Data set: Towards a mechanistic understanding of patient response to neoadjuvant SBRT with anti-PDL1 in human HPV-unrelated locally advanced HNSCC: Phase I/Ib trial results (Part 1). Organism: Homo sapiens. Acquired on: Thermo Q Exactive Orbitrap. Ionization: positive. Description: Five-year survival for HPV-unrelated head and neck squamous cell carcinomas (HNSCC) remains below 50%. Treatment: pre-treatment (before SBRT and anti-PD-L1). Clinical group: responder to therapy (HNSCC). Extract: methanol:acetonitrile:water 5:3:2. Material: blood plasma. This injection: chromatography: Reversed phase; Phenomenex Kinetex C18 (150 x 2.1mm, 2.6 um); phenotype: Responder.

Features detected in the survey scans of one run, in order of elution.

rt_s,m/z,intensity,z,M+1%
235,192.062,9.6e4,-,-
235,174.999,9.4e4,-,-
235,658.223,8.4e4,-,-
235,110.072,8.3e4,-,-
235,166.064,7.5e4,-,-
235,207.501,7.5e4,-,-
235,129.066,7.0e4,-,-
235,161.494,6.5e4,-,-
235,127.972,5.9e4,-,-
235,83.486,8.5e4,-,-
235,313.928,7.8e4,-,-
235,140.070,7.7e4,-,-
235,158.154,4.8e4,-,-
236,137.000,1.5e5,-,-
236,69.495,9.6e4,-,-
236,89.011,8.6e4,-,-
236,156.984,8.0e4,-,-
236,155.081,5.7e4,-,-
236,103.039,5.4e4,-,-
236,157.133,5.1e4,-,-
236,94.546,2.8e5,-,-
236,109.377,1.9e5,-,-
236,175.492,1.9e5,-,-
236,129.536,1.7e5,-,-
236,190.967,1.3e5,-,-
236,156.076,1.2e5,-,-
236,183.982,1.0e5,-,-
236,240.180,9.8e4,-,-
236,82.639,8.9e4,-,-
236,312.942,8.0e4,-,-
236,153.915,7.8e4,-,-
236,153.033,6.9e4,-,-
236,96.515,6.0e4,-,-
236,118.050,5.6e4,-,-
236,100.113,5.2e4,-,-
236,211.987,3.4e5,-,-
236,133.927,1.9e5,-,-
236,139.996,6.3e4,-,-
236,297.242,5.0e4,-,-
237,282.910,1.8e5,-,-
237,173.956,1.5e5,-,-
237,193.504,1.2e5,-,-
237,177.087,9.8e4,-,-
237,169.006,9.3e4,-,-
237,153.011,8.5e4,-,-
237,194.117,7.4e4,-,-
237,142.960,6.3e4,-,-
237,159.989,6.1e4,-,-
237,111.067,6.1e4,-,-
237,153.091,6.1e4,-,-
237,129.959,4.8e4,-,-
237,128.082,4.6e4,-,-
237,172.133,4.5e4,-,-
237,614.776,4.2e4,-,-
237,119.523,2.7e5,-,-
237,268.104,2.5e5,-,-
237,114.967,2.0e5,-,-
237,133.033,1.7e5,-,-
237,122.964,1.2e5,-,-
237,100.051,1.1e5,-,-
237,179.014,1.0e5,-,-
237,175.957,9.7e4,-,-
237,326.920,9.0e4,-,-
237,184.989,7.7e4,-,-
237,181.993,7.2e4,-,-
237,486.960,7.0e4,-,-
237,559.131,7.0e4,-,-
237,227.982,6.5e4,-,-
237,225.991,5.8e4,-,-
237,114.961,5.3e4,-,-
237,277.860,4.9e4,-,-
237,131.035,3.2e5,-,-
237,287.980,3.0e5,-,-
237,119.026,2.5e5,-,-
237,157.006,1.3e5,-,-
237,222.016,1.1e5,-,-
237,128.514,8.2e4,-,-
237,194.975,6.6e4,-,-
237,135.992,6.6e4,-,-
237,229.011,6.0e4,-,-
237,184.485,5.5e4,-,-
238,200.033,5.3e4,-,-
238,179.991,6.3e4,-,-
238,173.960,2.9e5,-,-
238,214.987,2.9e5,-,-
238,656.225,1.7e5,1,58
238,320.883,1.0e5,-,-
238,149.071,1.0e5,-,-
238,170.985,1.0e5,-,-
238,69.496,9.1e4,-,-
238,241.104,8.3e4,-,-
238,135.530,8.3e4,-,-
238,109.516,8.2e4,-,-
238,242.022,8.1e4,-,-
238,150.988,7.9e4,-,-
238,83.040,7.4e4,-,-
238,199.000,6.6e4,-,-
238,143.081,5.0e4,-,-
238,108.015,4.5e4,-,-
238,71.061,4.1e4,-,-
